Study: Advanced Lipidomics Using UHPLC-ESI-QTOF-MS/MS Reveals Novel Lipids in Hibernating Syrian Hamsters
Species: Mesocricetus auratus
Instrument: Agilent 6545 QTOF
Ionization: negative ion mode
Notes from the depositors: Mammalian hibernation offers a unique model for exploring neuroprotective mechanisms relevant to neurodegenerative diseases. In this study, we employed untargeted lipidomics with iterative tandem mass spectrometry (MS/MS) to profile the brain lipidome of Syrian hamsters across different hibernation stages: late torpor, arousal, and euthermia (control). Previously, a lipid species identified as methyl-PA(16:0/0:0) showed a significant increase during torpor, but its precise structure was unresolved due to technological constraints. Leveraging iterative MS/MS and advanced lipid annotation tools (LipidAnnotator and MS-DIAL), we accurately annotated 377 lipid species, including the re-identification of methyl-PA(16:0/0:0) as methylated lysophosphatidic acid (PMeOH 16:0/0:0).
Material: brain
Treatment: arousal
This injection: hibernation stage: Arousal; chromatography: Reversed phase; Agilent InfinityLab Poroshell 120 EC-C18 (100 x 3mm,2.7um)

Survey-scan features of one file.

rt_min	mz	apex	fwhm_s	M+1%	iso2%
12.36	996.732	1.0e3	2	-	-
12.36	118.040	7.9e2	11	-	-
12.36	810.583	7.8e2	76	-	-
12.36	139.022	7.7e2	24	-	-
12.37	810.638	6.2e3	4	55	19
12.37	1497.977	3.0e3	4	94	-
12.37	948.626	2.5e3	4	54	-
12.37	1519.960	1.9e3	4	78	-
12.37	892.684	1.9e3	3	39	-
12.37	892.640	1.7e3	3	48	-
12.37	917.704	1.7e3	3	62	-
12.37	1421.947	1.7e3	4	78	-
12.37	621.581	1.5e3	13	-	-
12.37	845.672	1.3e3	2	55	-
12.37	1443.929	1.2e3	2	76	-
12.37	1030.630	1.0e3	4	77	-
12.37	974.641	8.6e2	4	-	-
12.37	840.610	8.0e2	4	-	-
12.37	117.018	8.0e2	5	-	-
12.37	758.606	3.1e3	4	65	-
12.37	875.719	2.7e3	5	51	-
12.37	446.965	9.2e2	19	-	-
12.37	720.593	9.2e2	17	-	-
12.37	244.967	8.0e2	6	-	-
12.38	639.556	3.2e3	3	36	-
12.38	171.065	1.8e3	77	-	-
12.38	1016.803	1.5e3	6	65	-
12.38	1042.819	1.3e3	4	75	-
12.38	957.724	8.9e2	3	-	-
12.38	523.330	8.7e2	30	-	-
12.39	1447.962	3.2e3	3	92	-
12.39	1469.945	2.1e3	3	90	-
12.39	693.479	2.0e3	54	-	-
12.40	641.528	2.0e3	4	48	44
12.40	325.149	1.2e3	45	-	-
12.40	297.046	9.4e2	5	-	-
12.41	829.583	4.3e3	42	-	-
12.41	1473.978	2.6e3	7	93	-
12.41	309.279	2.2e3	5	-	-
12.41	399.311	9.2e2	2	-	-
12.42	1495.960	1.9e3	7	75	-
12.42	796.702	1.2e3	4	-	-
12.42	886.733	1.0e3	2	-	-
12.42	659.537	4.1e3	3	54	49
12.42	685.555	3.5e3	4	56	43
12.42	456.280	1.4e3	66	-	-
12.42	737.681	8.0e2	4	-	-
12.42	799.677	7.7e2	5	-	-
12.43	722.665	1.4e3	3	57	-
12.43	711.570	1.4e3	2	48	59
12.43	898.735	1.2e3	3	57	-
12.43	505.497	8.0e2	2	-	-
12.43	418.325	7.8e2	81	-	-
12.44	1523.989	1.4e3	7	81	-
12.44	693.559	1.1e3	3	-	-
12.44	1423.961	1.1e3	4	101	-
12.45	694.482	1.2e3	41	-	-
12.45	471.280	1.2e3	41	-	-
12.45	761.629	9.4e2	4	-	-
12.45	672.604	7.7e2	2	-	-
12.46	737.636	2.1e3	3	-	-
12.46	652.605	1.6e3	14	-	-
12.46	699.625	1.4e3	4	-	-
12.46	769.668	8.7e2	5	-	-
12.47	992.804	6.2e3	4	66	23
12.47	966.788	3.3e3	3	69	28
12.47	766.691	1.7e3	6	51	-
12.47	692.654	1.7e3	4	-	-
12.47	698.626	8.8e2	5	-	-
12.47	1018.820	2.3e3	4	68	29
12.47	746.641	2.2e3	5	49	39
12.47	738.656	1.4e3	6	62	-
12.47	770.685	1.4e3	6	-	-
12.47	742.648	9.1e2	6	-	-
12.47	730.633	9.0e2	6	-	-
12.48	740.676	5.5e3	4	53	20
12.48	762.623	4.9e3	3	59	18
12.48	856.723	4.5e3	3	57	-
12.48	648.629	2.5e3	3	42	-
12.48	719.590	2.3e3	46	-	-
12.48	885.702	2.3e3	3	55	-
12.48	794.657	2.0e3	10	42	-
12.48	773.660	1.7e3	4	54	-
12.48	892.700	1.5e3	4	56	39
12.48	916.744	1.2e3	2	70	-
12.48	824.657	1.1e3	4	-	-
12.48	790.629	8.4e2	123	-	-
12.48	919.720	8.2e2	2	-	-
12.48	741.636	8.2e2	2	-	-
12.49	743.648	1.8e3	4	53	-
12.49	716.627	1.3e3	5	-	-
12.49	862.663	1.2e3	3	64	-
12.49	808.610	9.8e2	3	-	-
12.49	678.639	8.7e2	3	-	-
12.50	859.687	4.1e3	3	68	-
12.50	1499.993	2.6e3	5	103	46
12.50	1521.976	1.8e3	4	91	-
12.50	798.638	1.5e3	4	64	-
12.50	443.258	1.4e3	56	-	-
12.50	835.641	1.4e3	3	58	63
